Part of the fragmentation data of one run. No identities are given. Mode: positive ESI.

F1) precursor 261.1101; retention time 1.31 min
  (84.9568) 10
  (98.9879) 8
  (107.0340) 15
  (114.9814) 11
  (118.9781) 8
  (136.9296) 8
  (141.9600) 14
  (146.0448) 7
  (148.9852) 7
  (156.0083) 7
  (159.0099) 8
  (162.9629) 10
  (165.0840) 8
  (171.0016) 10
  (174.0634) 8
  (193.0110) 12
  (217.0809) 8
  (218.0890) 8
  (225.1483) 9
  (227.1327) 15
  (242.1478) 9
  (261.1115) 100

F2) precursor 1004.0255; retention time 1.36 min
  (84.9598) 13
  (102.9741) 13
  (185.0383) 13
  (310.8181) 11
  (331.8914) 15
  (338.1094) 14
  (345.8732) 11
  (360.8855) 9
  (412.9816) 12
  (413.9011) 12
  (431.9880) 13
  (506.7235) 11
  (513.1082) 14
  (567.0046) 12
  (691.0057) 9
  (736.9432) 10
  (785.0394) 10
  (789.9841) 10
  (790.9893) 11
  (901.6245) 10
  (943.9980) 100
  (944.9836) 17

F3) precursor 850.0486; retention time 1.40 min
  (123.9767) 6
  (126.9636) 5
  (227.9248) 15
  (228.9060) 7
  (231.2096) 5
  (234.9609) 5
  (245.9365) 6
  (248.9148) 11
  (249.8992) 7
  (269.3114) 6
  (299.9258) 7
  (359.9482) 6
  (419.7851) 6
  (523.9588) 6
  (619.8850) 6
  (666.3293) 5
  (675.9713) 5
  (695.9824) 4
  (807.9984) 100
  (809.0123) 18
  (810.0070) 6
  (850.0425) 5

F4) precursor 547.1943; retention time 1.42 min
  (115.9574) 10
  (179.0008) 10
  (180.9728) 8
  (201.9319) 11
  (205.0204) 9
  (220.9027) 9
  (224.9417) 8
  (233.0804) 27
  (261.1066) 8
  (272.0286) 7
  (290.0330) 9
  (322.9331) 7
  (331.2146) 9
  (337.1044) 100
  (338.0994) 11
  (338.1171) 14
  (357.2228) 7
  (375.0688) 7
  (416.9610) 12
  (426.8603) 9
  (451.4930) 11
  (456.9668) 9

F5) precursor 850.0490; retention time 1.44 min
  (194.0036) 5
  (209.0281) 6
  (212.9181) 6
  (227.9246) 9
  (228.9071) 7
  (245.9364) 10
  (268.9177) 7
  (317.9419) 8
  (337.9519) 6
  (371.4301) 5
  (472.6783) 5
  (519.4954) 7
  (543.9686) 6
  (563.9559) 6
  (655.9755) 8
  (675.9837) 15
  (679.9732) 5
  (807.9415) 6
  (808.0048) 100
  (809.0146) 17
  (809.9945) 6
  (850.0488) 12

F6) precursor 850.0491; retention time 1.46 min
  (133.9795) 7
  (154.9948) 11
  (167.9398) 13
  (173.8931) 10
  (175.9873) 10
  (183.9557) 18
  (185.9514) 7
  (245.0057) 8
  (245.9373) 7
  (248.9185) 13
  (260.8936) 7
  (291.9379) 12
  (299.9315) 9
  (388.7839) 11
  (543.9636) 7
  (569.9006) 11
  (675.9719) 8
  (695.9916) 8
  (807.9073) 9
  (808.0023) 100
  (809.0118) 31
  (850.0549) 32

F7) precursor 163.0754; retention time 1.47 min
  (78.9936) 5
  (83.0492) 6
  (84.9595) 100
  (88.9523) 4
  (100.9607) 5
  (102.9701) 16
  (105.0327) 40
  (117.9786) 5
  (118.9426) 20
  (120.0246) 6
  (123.0416) 5
  (129.0264) 6
  (135.0352) 8
  (138.9598) 7
  (145.0152) 27
  (150.9671) 5
  (163.0790) 51

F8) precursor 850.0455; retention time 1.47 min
  (157.0520) 8
  (225.9377) 8
  (227.9254) 11
  (233.9807) 7
  (246.9204) 20
  (254.9542) 8
  (254.9864) 6
  (265.9871) 10
  (284.0418) 11
  (284.9851) 8
  (329.7960) 9
  (339.9411) 13
  (342.0296) 7
  (391.9345) 8
  (563.9622) 8
  (675.9821) 29
  (693.9702) 10
  (694.0226) 6
  (795.8000) 6
  (807.9971) 100
  (809.0026) 43
  (850.0540) 15

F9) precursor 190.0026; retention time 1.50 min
  (84.9593) 100
  (98.9541) 10
  (102.9701) 26
  (104.9728) 9
  (105.0030) 8
  (105.0669) 7
  (113.0590) 9
  (125.9845) 11
  (130.9637) 18
  (131.0054) 7
  (132.0467) 8
  (142.9602) 13
  (143.9562) 8
  (144.0019) 16
  (145.0144) 11
  (149.0014) 9
  (150.0076) 10
  (162.0155) 9
  (168.9905) 11
  (181.0386) 10

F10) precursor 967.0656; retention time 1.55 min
  (153.9850) 12
  (175.9838) 12
  (229.9167) 24
  (250.8906) 12
  (259.9354) 13
  (319.9301) 29
  (321.9281) 21
  (375.9092) 23
  (384.7310) 13
  (390.9366) 14
  (425.9354) 13
  (432.9363) 11
  (485.0028) 13
  (565.9809) 15
  (569.8058) 12
  (580.9566) 11
  (666.8353) 13
  (677.9792) 14
  (711.7701) 13
  (789.9958) 28
  (922.0220) 100
  (923.0053) 33

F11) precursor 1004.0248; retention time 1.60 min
  (84.0830) 18
  (86.9538) 15
  (229.9312) 12
  (233.9037) 11
  (234.9064) 14
  (238.9660) 18
  (310.2945) 13
  (326.8960) 11
  (402.7554) 12
  (405.0198) 12
  (416.0751) 12
  (498.9933) 12
  (515.9583) 13
  (564.9322) 11
  (620.9164) 10
  (677.9708) 13
  (763.8450) 11
  (901.9956) 15
  (922.0074) 12
  (943.8215) 10
  (943.9971) 100
  (944.9981) 35

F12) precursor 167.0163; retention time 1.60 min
  (84.9576) 100
  (85.9611) 9
  (88.9518) 5
  (91.0537) 6
  (99.9450) 7
  (105.0366) 10
  (111.0423) 12
  (120.0855) 8
  (125.9867) 8
  (126.0568) 7
  (130.9627) 5
  (140.0359) 10
  (142.1873) 11
  (148.9753) 12
  (163.0296) 9

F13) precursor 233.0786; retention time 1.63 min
  (83.0489) 8
  (85.9632) 6
  (92.9979) 6
  (128.9854) 6
  (134.9704) 7
  (143.9634) 9
  (143.9934) 4
  (144.9586) 8
  (145.0154) 6
  (162.0096) 6
  (162.9655) 13
  (180.9629) 6
  (181.0366) 6
  (189.0035) 7
  (190.9700) 7
  (191.0224) 7
  (192.9971) 4
  (197.0207) 6
  (206.9947) 4
  (207.1258) 5
  (208.9738) 7
  (233.0806) 100

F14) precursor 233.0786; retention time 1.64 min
  (84.9591) 30
  (88.9694) 5
  (99.0514) 10
  (100.9625) 4
  (103.9608) 8
  (113.9644) 16
  (118.9361) 8
  (119.0828) 9
  (120.9802) 8
  (125.9896) 16
  (128.1160) 4
  (128.9810) 8
  (143.9935) 11
  (161.9843) 9
  (162.0066) 8
  (174.9551) 13
  (174.9902) 13
  (181.0377) 8
  (207.0479) 10
  (233.0804) 100

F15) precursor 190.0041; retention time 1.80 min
  (84.9377) 6
  (84.9590) 100
  (85.9609) 7
  (100.9680) 11
  (102.9725) 7
  (103.9739) 7
  (104.0123) 10
  (106.9891) 4
  (116.9418) 8
  (125.9888) 6
  (130.9679) 6
  (131.9638) 6
  (143.9944) 14
  (147.0491) 6
  (149.9333) 7
  (156.0392) 9
  (159.0330) 5
  (161.0115) 6
  (162.9691) 13
  (163.0222) 6
  (180.9741) 18

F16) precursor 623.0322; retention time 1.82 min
  (125.9915) 20
  (162.9623) 21
  (212.9176) 27
  (227.9256) 21
  (229.9243) 39
  (245.9351) 33
  (246.9184) 23
  (247.9257) 27
  (248.9213) 29
  (267.9378) 17
  (274.9327) 32
  (287.9463) 41
  (309.9476) 18
  (329.9644) 30
  (393.9740) 32
  (395.8466) 16
  (413.9783) 18
  (455.9768) 20
  (475.9904) 34
  (540.0056) 66
  (558.0231) 32
  (623.0335) 100

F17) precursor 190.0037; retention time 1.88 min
  (84.9599) 100
  (88.9536) 7
  (90.0644) 7
  (102.9706) 23
  (121.9691) 9
  (125.9501) 5
  (125.9888) 5
  (128.9835) 8
  (129.0560) 12
  (132.0030) 7
  (132.0914) 9
  (138.9921) 11
  (143.9961) 6
  (148.9764) 7
  (148.9910) 8
  (155.1109) 9
  (156.1085) 9
  (160.9487) 9
  (161.0149) 7
  (164.9811) 7
  (165.0521) 6
  (181.0380) 15

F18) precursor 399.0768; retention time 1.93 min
  (105.0328) 18
  (106.0385) 16
  (140.9145) 12
  (149.0603) 39
  (163.0734) 14
  (179.0014) 58
  (181.0832) 12
  (184.0273) 15
  (197.0124) 15
  (197.1213) 12
  (215.0286) 38
  (226.9668) 15
  (269.0330) 14
  (295.1917) 20
  (320.1160) 16
  (328.9367) 23
  (331.2249) 11
  (337.1085) 100
  (338.0815) 12
  (371.0787) 40
  (373.2290) 17
  (389.0829) 29

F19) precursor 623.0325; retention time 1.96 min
  (125.9937) 37
  (167.9392) 46
  (205.9208) 39
  (212.9124) 53
  (225.9286) 51
  (227.9261) 29
  (228.9102) 87
  (229.9212) 32
  (243.9431) 34
  (247.9387) 55
  (269.9375) 68
  (274.9288) 41
  (287.9558) 39
  (289.9401) 30
  (309.9535) 78
  (329.9540) 37
  (331.9565) 96
  (393.9695) 44
  (415.9802) 36
  (540.0107) 77
  (558.0021) 29
  (623.0323) 100

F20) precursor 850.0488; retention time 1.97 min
  (173.9913) 7
  (182.9700) 12
  (216.9513) 7
  (227.9259) 21
  (245.9372) 16
  (245.9715) 6
  (248.9186) 6
  (251.9645) 7
  (296.9803) 7
  (299.9317) 14
  (317.9385) 6
  (326.9765) 8
  (328.9330) 7
  (359.9482) 13
  (374.8780) 8
  (379.0287) 7
  (401.8882) 7
  (655.7977) 7
  (675.9825) 34
  (807.9982) 100
  (808.9897) 15
  (850.0375) 8

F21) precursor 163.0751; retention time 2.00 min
  (77.0054) 6
  (84.9594) 100
  (88.9553) 7
  (97.9905) 2
  (98.9858) 3
  (102.9706) 13
  (103.0446) 5
  (105.0335) 47
  (108.9447) 4
  (112.9659) 4
  (118.9324) 4
  (118.9799) 4
  (120.9766) 4
  (124.0315) 6
  (128.9623) 4
  (136.9502) 4
  (143.9623) 5
  (143.9983) 3
  (145.0160) 3
  (145.9319) 2
  (146.9349) 6
  (163.0769) 56

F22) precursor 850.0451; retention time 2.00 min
  (181.9811) 4
  (201.9858) 5
  (226.9093) 4
  (227.9274) 11
  (228.9091) 8
  (233.0736) 6
  (243.9385) 5
  (245.9374) 10
  (246.9181) 6
  (299.9289) 7
  (319.9344) 8
  (543.9462) 6
  (563.9614) 4
  (601.9821) 5
  (675.9940) 8
  (676.9830) 6
  (687.9167) 7
  (715.8966) 5
  (808.0032) 100
  (809.0049) 11
  (809.9875) 4
  (850.0439) 9

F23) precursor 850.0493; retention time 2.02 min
  (149.0648) 10
  (153.0014) 8
  (174.9402) 8
  (175.9909) 9
  (212.9173) 8
  (227.9254) 12
  (245.0097) 8
  (247.9300) 12
  (248.9178) 10
  (299.9292) 13
  (314.9329) 8
  (319.9391) 13
  (320.9093) 10
  (331.0616) 12
  (338.9331) 10
  (391.9316) 11
  (543.9709) 8
  (637.9810) 10
  (675.9841) 18
  (695.9727) 12
  (808.0026) 100
  (808.9849) 9

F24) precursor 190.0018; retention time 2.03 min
  (83.0288) 9
  (84.9590) 100
  (98.9400) 8
  (98.9786) 7
  (100.9882) 7
  (101.9401) 4
  (124.9298) 6
  (125.9752) 10
  (131.9309) 7
  (143.0011) 6
  (143.9989) 9
  (144.9570) 6
  (148.9830) 6
  (161.0975) 8
  (163.0260) 8
  (166.9853) 6
  (167.0240) 6
  (179.0254) 6
  (181.0415) 25
  (187.0298) 5

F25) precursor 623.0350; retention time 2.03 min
  (183.9529) 26
  (206.9737) 27
  (210.9173) 31
  (212.9203) 31
  (223.9288) 26
  (225.9258) 35
  (243.9426) 31
  (245.9376) 53
  (246.9199) 88
  (267.9438) 40
  (269.9384) 23
  (272.9387) 24
  (290.9281) 45
  (309.9539) 22
  (329.9670) 23
  (351.9556) 20
  (393.9637) 27
  (455.9957) 27
  (475.9860) 27
  (477.9900) 23
  (540.0044) 70
  (623.0301) 100

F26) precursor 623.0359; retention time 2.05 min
  (123.9947) 55
  (149.0669) 30
  (191.9645) 39
  (204.9732) 40
  (212.9168) 38
  (226.9121) 35
  (227.9261) 90
  (228.9079) 44
  (232.9175) 38
  (243.9431) 47
  (244.9215) 45
  (245.9366) 33
  (247.9310) 36
  (290.9345) 48
  (329.9625) 77
  (331.9514) 65
  (333.9330) 32
  (393.9683) 87
  (413.9788) 31
  (478.9593) 33
  (540.0018) 64
  (623.0325) 100

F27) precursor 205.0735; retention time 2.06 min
  (78.9491) 6
  (82.0267) 13
  (84.9599) 100
  (87.9560) 16
  (100.9654) 9
  (102.9690) 14
  (106.9631) 6
  (107.0400) 11
  (112.9477) 10
  (118.9399) 10
  (125.9881) 10
  (145.0144) 4
  (154.0049) 5
  (162.9711) 7
  (163.0268) 8
  (169.0831) 8
  (179.0287) 14
  (180.9973) 6
  (181.0384) 17
  (181.9400) 13
  (183.9662) 7

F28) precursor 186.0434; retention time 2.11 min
  (76.9257) 7
  (84.9593) 100
  (95.9672) 7
  (97.0260) 4
  (97.0628) 6
  (97.9701) 13
  (102.9712) 13
  (111.0190) 6
  (113.9633) 9
  (116.9731) 5
  (117.9580) 6
  (117.9905) 7
  (125.9852) 9
  (131.0008) 6
  (132.9632) 5
  (133.9742) 6
  (135.9483) 7
  (138.9895) 5
  (143.9658) 6
  (161.9668) 5
  (167.0710) 6
  (181.9573) 5

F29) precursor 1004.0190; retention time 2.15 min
  (84.0803) 14
  (84.9616) 28
  (86.0927) 13
  (87.0538) 12
  (87.1007) 11
  (195.0985) 12
  (233.0765) 12
  (237.9678) 12
  (319.9311) 13
  (427.0045) 18
  (447.9912) 12
  (455.9519) 16
  (476.0061) 14
  (517.8941) 12
  (522.0099) 17
  (590.8800) 18
  (622.8958) 11
  (648.8470) 10
  (773.7530) 12
  (849.5538) 11
  (943.9880) 100
  (944.9786) 18

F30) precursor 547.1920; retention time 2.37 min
  (133.9707) 21
  (157.0132) 10
  (200.7964) 12
  (202.9152) 5
  (202.9543) 11
  (233.0722) 7
  (273.0986) 9
  (296.0858) 5
  (322.9072) 12
  (336.2705) 7
  (336.7171) 6
  (337.1010) 100
  (338.0540) 6
  (338.1193) 16
  (338.3176) 5
  (339.1118) 13
  (344.9305) 9
  (355.9657) 12
  (376.0023) 12
  (379.0174) 6
  (385.1207) 10
  (432.0666) 11

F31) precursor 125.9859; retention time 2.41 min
  (78.9973) 12
  (80.9913) 12
  (84.9594) 100
  (109.0234) 9
  (112.9639) 8
  (116.9325) 9
  (121.0013) 10

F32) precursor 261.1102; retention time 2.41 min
  (105.0328) 51
  (105.1006) 22
  (113.9623) 31
  (118.9809) 24
  (141.0299) 67
  (141.9031) 96
  (144.9779) 53
  (173.1322) 39
  (193.0021) 100
  (197.0327) 65
  (216.0566) 77
  (223.0389) 41
  (227.0648) 26
  (231.0385) 75

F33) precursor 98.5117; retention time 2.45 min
  (78.0005) 79
  (85.0223) 68
  (96.0111) 100

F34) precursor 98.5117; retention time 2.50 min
  (81.0617) 12
  (83.0497) 10
  (87.0029) 100
  (88.0231) 24
  (90.9479) 8
  (94.0233) 9
  (94.0523) 9
  (95.0214) 13
  (96.0070) 35

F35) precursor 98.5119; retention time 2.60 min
  (77.9989) 45
  (85.0191) 27
  (86.0035) 18
  (87.0026) 100

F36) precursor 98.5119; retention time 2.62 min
  (83.8748) 13
  (85.0233) 28
  (87.0023) 100
  (96.0089) 38

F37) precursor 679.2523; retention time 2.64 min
  (106.0455) 11
  (163.1092) 8
  (180.0121) 11
  (212.9256) 8
  (215.0159) 10
  (229.9205) 8
  (250.0540) 11
  (267.0528) 10
  (326.9208) 8
  (337.1047) 52
  (338.1057) 13
  (365.1321) 100
  (366.1450) 32
  (370.4358) 14
  (396.3942) 8
  (408.0622) 8
  (423.0169) 8
  (447.9237) 11
  (489.3785) 8
  (509.8742) 9
  (526.5118) 9
  (676.8603) 8

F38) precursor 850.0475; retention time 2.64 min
  (164.9600) 9
  (227.9254) 9
  (228.9111) 6
  (235.9783) 5
  (245.9357) 9
  (248.9255) 7
  (400.0342) 9
  (431.9406) 8
  (448.9214) 8
  (471.9558) 9
  (481.0034) 6
  (523.9586) 7
  (532.5808) 7
  (563.9602) 5
  (572.0054) 6
  (624.4568) 5
  (655.9840) 6
  (675.9902) 24
  (807.8825) 5
  (807.9979) 100
  (808.9915) 15
  (850.0472) 11

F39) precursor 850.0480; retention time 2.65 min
  (153.0008) 7
  (164.9621) 9
  (175.9878) 7
  (227.9221) 19
  (228.9112) 12
  (230.9722) 6
  (232.9186) 7
  (243.9386) 12
  (245.9354) 10
  (299.9288) 10
  (303.2578) 6
  (350.0121) 7
  (392.4134) 7
  (451.9521) 7
  (452.9348) 7
  (471.9603) 9
  (629.9338) 6
  (675.9789) 12
  (693.9979) 7
  (807.9996) 100
  (809.0041) 13
  (850.0527) 7

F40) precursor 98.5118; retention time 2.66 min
  (82.9953) 25
  (87.0042) 100
  (87.5257) 31
  (98.5130) 31

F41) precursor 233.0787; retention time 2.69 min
  (84.9592) 17
  (95.0465) 11
  (113.0263) 7
  (143.9953) 8
  (146.9937) 6
  (149.0093) 10
  (149.0446) 8
  (152.0828) 10
  (162.9934) 11
  (168.9483) 6
  (179.0706) 7
  (181.0338) 10
  (192.9989) 7
  (197.0110) 12
  (197.0829) 6
  (206.0461) 5
  (215.0177) 5
  (215.0568) 10
  (219.0115) 5
  (233.0803) 100

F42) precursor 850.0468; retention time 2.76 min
  (155.9785) 5
  (164.9597) 6
  (177.9801) 5
  (210.8910) 5
  (228.9137) 5
  (238.9604) 4
  (243.9395) 10
  (245.9400) 12
  (247.9352) 11
  (248.9216) 8
  (250.9342) 5
  (272.9307) 7
  (305.9613) 5
  (317.9347) 7
  (370.9122) 6
  (579.2703) 5
  (619.0204) 5
  (675.9741) 15
  (693.9948) 5
  (808.0043) 100
  (809.0098) 12
  (850.0540) 7

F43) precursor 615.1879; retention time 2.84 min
  (301.0737) 13
  (302.0729) 3
  (337.1057) 100
  (338.1072) 21

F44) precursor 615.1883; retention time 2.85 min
  (195.9729) 2
  (279.0917) 3
  (301.0699) 11
  (302.0753) 3
  (337.1047) 100
  (338.1082) 17
  (339.1183) 2
  (613.3378) 3

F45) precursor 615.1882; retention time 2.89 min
  (160.9920) 19
  (175.9778) 13
  (225.9306) 17
  (228.9141) 15
  (229.9221) 17
  (248.9218) 13
  (296.9995) 15
  (304.0532) 17
  (334.9369) 14
  (337.1081) 100
  (338.1077) 47
  (339.1044) 22
  (399.0659) 14
  (405.9707) 18
  (407.0666) 20
  (435.3938) 16
  (436.9333) 13
  (468.9980) 18
  (522.9757) 23
  (565.9852) 15
  (586.9943) 15
  (613.3327) 27

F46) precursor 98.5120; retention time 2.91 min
  (82.0659) 100
  (87.0032) 55

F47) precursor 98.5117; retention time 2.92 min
  (77.9963) 36
  (85.0212) 38
  (87.0028) 100
  (96.0119) 71

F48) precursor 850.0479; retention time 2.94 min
  (149.0631) 7
  (167.0422) 7
  (175.9902) 9
  (200.8890) 6
  (227.9285) 14
  (228.9090) 13
  (232.9171) 6
  (236.9582) 12
  (243.9444) 9
  (246.9154) 11
  (267.0503) 8
  (330.7877) 7
  (340.9190) 7
  (431.9109) 7
  (561.8442) 7
  (563.9611) 7
  (675.9704) 16
  (807.9942) 100
  (808.9410) 11
  (809.0062) 26
  (809.9894) 7
  (850.0471) 22

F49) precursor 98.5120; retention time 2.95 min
  (77.9959) 14
  (79.0258) 7
  (85.0209) 12
  (86.0159) 17
  (87.0035) 100
  (88.9915) 5
  (95.0150) 11
  (96.0075) 62

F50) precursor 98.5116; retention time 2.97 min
  (87.0028) 52
  (88.0053) 23
  (88.0223) 21
  (88.9474) 12
  (96.0088) 100

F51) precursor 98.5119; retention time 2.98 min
  (77.9972) 13
  (78.9988) 15
  (79.0170) 18
  (81.9995) 22
  (82.9953) 14
  (87.0039) 100
  (96.0074) 47

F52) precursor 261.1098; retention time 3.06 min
  (97.0668) 14
  (105.0346) 10
  (115.9750) 13
  (118.0807) 18
  (124.0075) 15
  (127.0083) 14
  (134.9422) 11
  (134.9753) 10
  (137.0165) 13
  (139.0725) 14
  (145.1013) 21
  (158.9981) 8
  (160.9896) 14
  (174.9023) 14
  (183.9812) 15
  (192.0520) 12
  (194.9916) 11
  (214.9923) 12
  (219.0188) 11
  (226.0580) 19
  (253.0591) 14
  (261.1102) 100

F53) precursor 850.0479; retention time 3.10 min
  (122.9862) 7
  (175.9856) 11
  (212.9139) 6
  (227.9265) 20
  (228.9102) 10
  (235.9758) 7
  (238.9403) 6
  (245.9347) 7
  (299.9280) 7
  (431.9393) 9
  (493.0202) 8
  (543.9645) 7
  (563.9769) 7
  (583.9645) 6
  (655.9780) 9
  (675.9805) 14
  (685.9487) 5
  (807.8137) 6
  (807.9990) 100
  (809.0023) 17
  (810.0314) 7
  (850.0564) 12

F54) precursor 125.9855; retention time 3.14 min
  (84.0436) 10
  (84.9586) 100
  (87.0028) 15
  (102.9669) 9

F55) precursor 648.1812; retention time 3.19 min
  (149.0615) 3
  (311.0789) 3
  (333.0641) 67
  (334.0629) 16
  (335.0629) 12
  (336.0728) 2
  (337.0509) 3
  (337.1049) 100
  (338.1096) 17
  (339.1058) 4
  (351.0763) 2

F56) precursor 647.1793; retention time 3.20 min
  (149.0601) 11
  (153.0073) 3
  (160.9888) 4
  (176.9567) 3
  (230.8911) 2
  (238.2202) 3
  (255.7725) 3
  (265.0273) 3
  (283.0100) 3
  (310.3737) 3
  (332.9904) 3
  (333.0642) 41
  (335.0558) 3
  (336.8337) 3
  (337.0519) 4
  (337.1053) 100
  (338.1044) 10
  (385.0453) 2
  (405.0309) 3
  (497.7844) 2
  (519.5600) 3
  (546.0255) 3

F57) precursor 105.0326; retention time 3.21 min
  (77.0339) 5
  (79.0547) 11
  (101.0166) 14
  (105.0329) 100

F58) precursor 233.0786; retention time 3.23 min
  (84.9588) 9
  (101.9956) 5
  (105.0327) 9
  (106.0378) 6
  (125.0596) 6
  (129.0696) 6
  (131.0044) 5
  (133.0611) 5
  (136.9862) 5
  (145.0231) 5
  (147.9656) 6
  (155.0751) 8
  (156.1078) 5
  (157.0185) 4
  (176.0370) 6
  (177.0278) 5
  (181.0371) 6
  (188.0278) 7
  (209.0273) 6
  (215.0191) 12
  (219.0778) 8
  (233.0766) 100

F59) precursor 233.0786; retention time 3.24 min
  (77.0377) 9
  (84.9591) 8
  (107.0002) 10
  (111.0793) 7
  (116.0001) 6
  (124.0075) 4
  (140.9887) 7
  (142.0444) 6
  (159.0479) 10
  (170.0417) 3
  (180.0062) 6
  (184.9468) 7
  (195.0152) 5
  (197.0119) 22
  (200.0973) 7
  (211.0304) 6
  (214.0913) 7
  (215.0121) 8
  (217.1012) 9
  (233.0804) 100

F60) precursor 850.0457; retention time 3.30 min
  (92.0285) 8
  (167.9378) 9
  (182.9670) 12
  (212.9156) 12
  (225.9297) 11
  (227.9244) 12
  (228.9075) 17
  (229.9194) 9
  (245.9312) 12
  (247.9314) 10
  (248.9164) 13
  (250.9131) 10
  (319.9295) 12
  (360.9310) 8
  (489.8620) 9
  (527.9661) 9
  (543.9676) 19
  (645.8725) 9
  (807.9152) 14
  (808.0002) 100
  (808.3969) 8
  (809.0068) 20

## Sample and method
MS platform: maXis
Run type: blank
Study: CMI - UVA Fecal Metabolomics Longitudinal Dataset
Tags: CMI, GNPS, Fecal, Metabolomics
